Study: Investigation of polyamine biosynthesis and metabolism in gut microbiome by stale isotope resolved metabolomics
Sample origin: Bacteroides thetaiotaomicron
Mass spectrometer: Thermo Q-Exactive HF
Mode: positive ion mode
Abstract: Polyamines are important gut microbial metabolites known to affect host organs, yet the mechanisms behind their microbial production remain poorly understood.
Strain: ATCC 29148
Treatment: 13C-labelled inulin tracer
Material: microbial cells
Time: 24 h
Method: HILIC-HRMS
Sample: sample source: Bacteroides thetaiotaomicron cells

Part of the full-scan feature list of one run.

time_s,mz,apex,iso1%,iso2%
846,369.2493,1.2e6,-,-
849,114.0916,7.7e5,-,-
849,135.0917,4.9e5,12,-
849,292.1653,8.8e5,17,-
849,399.3941,5.1e5,-,-
849,279.1159,2.5e5,17,-
850,62.0607,3.0e6,-,-
850,179.1284,2.5e6,20,-
850,104.0710,1.7e6,-,-
851,357.2492,1.9e6,18,3
851,257.1606,8.6e5,-,-
854,62.0608,2.6e6,4,-
855,230.1498,2.8e6,11,-
855,116.0710,2.2e6,-,-
855,172.1205,5.0e5,-,-
856,144.1383,3.6e5,-,-
856,343.2337,3.5e5,-,-
859,214.1265,4.5e5,-,-
860,112.0871,2.9e5,-,-
860,114.0551,1.6e6,-,-
860,129.1023,4.6e5,-,-
860,224.1390,3.6e5,14,-
860,273.1445,3.0e5,-,-
860,362.2392,2.7e5,-,-
863,256.1527,3.2e5,-,-
864,133.0905,4.9e5,-,-
865,59.0611,3.3e6,-,-
865,135.1013,2.6e5,-,-
866,266.1604,8.8e5,-,-
866,76.0763,2.8e5,-,-
868,133.0913,6.2e5,-,-
868,129.1023,5.8e5,-,-
869,86.0605,7.5e5,-,-
869,101.0794,4.5e5,-,-
869,104.0709,1.0e6,-,-
869,133.0089,4.6e5,-,-
869,133.5842,4.6e5,-,-
869,177.0869,2.7e5,-,-
870,59.0611,3.3e6,-,-
870,133.1030,5.7e5,-,-
870,133.0917,7.3e5,-,-
870,133.1841,4.5e5,-,-
872,104.0709,1.0e6,-,-
872,138.1138,3.0e5,-,-
874,70.0658,1.3e6,-,-
874,134.0943,8.0e5,-,-
874,145.0971,4.8e5,-,-
874,373.2442,2.0e6,22,-
874,86.0605,1.5e6,-,-
874,155.0790,1.1e6,-,-
874,169.0970,6.3e5,-,-
874,129.1022,5.5e5,-,-
874,101.0713,5.2e5,-,-
874,159.1127,3.2e5,-,-
874,229.1477,2.6e5,-,-
875,265.1868,3.2e6,-,-
875,104.0709,1.1e6,-,-
875,344.1845,9.4e5,-,-
875,187.6276,4.7e5,-,-
876,243.1338,9.1e5,13,-
876,163.1076,7.1e5,8,-
876,109.0763,6.3e5,-,-
876,101.0794,5.6e5,-,-
877,266.1903,3.7e5,-,-
877,187.1259,2.9e6,-,-
877,133.1041,3.6e5,-,-
878,112.0871,6.0e5,-,-
879,143.0815,2.7e5,-,-
880,144.0655,2.9e5,-,-
880,109.0763,1.0e6,-,-
880,318.2133,2.6e5,-,-
882,86.0605,1.8e6,-,-
882,112.0871,1.3e6,-,-
883,103.0869,1.5e6,5,-
883,104.0709,1.2e6,-,-
883,246.1811,3.0e5,-,-
883,85.0765,2.4e6,-,-
886,85.0765,2.0e6,-,-
888,288.1485,2.1e6,14,-
888,109.0763,1.7e6,-,-
888,139.0865,8.1e5,-,-
889,256.1764,2.4e6,-,-
889,104.0709,1.3e6,-,-
889,279.1450,9.7e5,-,-
889,114.0915,7.6e5,-,-
889,210.1235,3.5e5,19,-
892,257.1800,3.1e5,-,-
894,74.0970,5.7e5,-,-
894,104.0709,1.2e6,-,-
895,254.3911,3.2e5,-,-
898,115.0868,1.9e6,-,-
898,104.0709,1.4e6,-,-
898,266.1784,1.2e6,-,-
898,95.0607,7.9e5,-,-
898,254.1484,5.1e5,-,-
898,60.0451,2.6e5,-,-
901,254.1732,5.6e5,-,-
901,95.0608,8.7e5,-,-
902,256.1669,7.1e5,-,-
902,86.0605,5.5e5,10,-
902,252.1339,4.0e5,-,-
903,161.1284,1.2e6,-,-
903,95.0608,1.0e6,-,-
903,266.6800,3.0e5,-,-
903,74.0970,6.1e5,-,-
905,243.1449,9.7e5,13,-
905,114.0920,7.2e5,-,-
905,255.1580,1.3e6,-,-
905,350.2232,7.4e5,38,-
905,273.1442,3.9e5,-,-
905,63.5395,3.5e5,-,-
905,117.1024,2.8e5,-,-
905,216.1341,2.0e6,-,-
905,113.0905,8.4e5,-,-
905,114.0915,7.5e5,-,-
905,195.1127,3.4e5,-,-
905,194.1175,3.0e5,-,-
905,188.1392,2.9e5,-,-
906,74.0970,6.8e5,-,-
906,190.1378,4.1e5,-,-
909,104.0709,1.5e6,-,-
909,95.0608,1.1e6,-,-
909,109.0763,8.2e5,-,-
909,222.1123,3.1e5,-,-
909,333.1651,4.5e5,19,-
911,260.1966,3.7e5,-,-
912,319.1610,2.6e5,-,-
914,133.5842,9.6e5,-,-
914,104.0711,1.3e6,7,-
915,116.0708,3.2e6,-,-
915,113.0905,5.6e5,-,-
917,133.5842,1.3e6,-,-
917,115.0868,1.1e6,-,-
918,95.0608,7.8e5,-,-
920,116.0708,3.2e6,-,-
920,133.5842,1.3e6,-,-
920,95.0607,6.8e5,-,-
921,114.0919,5.6e5,-,-
922,266.1609,2.2e6,-,-
922,113.0905,5.0e5,-,-
922,146.1287,4.7e5,-,-
922,229.1182,1.9e6,-,-
922,116.0708,2.9e6,-,-
922,104.0709,1.5e6,-,-
923,267.1644,3.0e5,-,-
923,85.0765,2.8e5,-,-
924,74.0970,5.7e5,-,-
926,116.0708,2.6e6,-,-
926,259.1286,8.6e5,-,-
926,95.0608,5.7e5,-,-
928,59.0611,3.1e6,-,-
929,246.1811,5.5e5,-,-
929,303.1548,3.4e5,-,-
930,74.0970,5.9e5,8,-
930,203.1502,2.5e5,-,-
931,104.0709,1.7e6,-,-
931,284.1965,4.1e5,-,-
932,74.0970,6.2e5,-,-
932,84.0813,5.7e5,-,-
934,128.0706,6.7e5,-,-
934,59.0611,3.3e6,-,-
934,116.0708,2.2e6,-,-
934,247.1399,3.5e5,-,-
936,84.0813,2.6e6,-,-
936,104.0709,1.4e6,-,-
937,59.0611,3.0e6,-,-
937,102.0917,9.3e5,-,-
938,169.0946,7.6e5,-,-
938,74.0970,5.9e5,-,-
939,99.0920,7.9e5,-,-
942,59.0611,3.3e6,-,-
942,194.0845,1.7e6,-,-
942,271.1593,1.0e6,-,-
942,74.0970,5.8e5,-,-
943,104.0709,1.3e6,-,-
943,114.0552,5.5e5,-,-
944,85.0847,1.6e6,-,-
944,129.1022,7.0e5,-,-
944,207.6265,5.5e5,23,-
944,147.1181,4.4e5,-,-
946,59.0611,2.7e6,-,-
946,133.0972,2.3e6,-,-
946,315.2000,5.1e5,-,-
946,131.0814,4.8e5,-,-
946,275.2075,4.1e5,-,-
946,147.1070,1.2e6,-,-
946,116.0708,9.6e5,-,-
946,148.1098,7.2e5,-,-
946,130.1590,5.8e5,-,-
949,131.0896,1.4e6,-,-
949,117.1024,1.2e6,-,-
949,147.1000,2.9e5,-,-
950,129.1023,1.2e6,-,-
950,147.1193,7.9e5,-,-
950,191.1025,4.4e5,-,-
950,114.0552,6.0e5,-,-
951,117.1023,1.2e6,-,-
951,143.0815,8.0e5,10,-
952,115.0868,9.6e5,-,-
952,82.0656,5.3e5,-,-
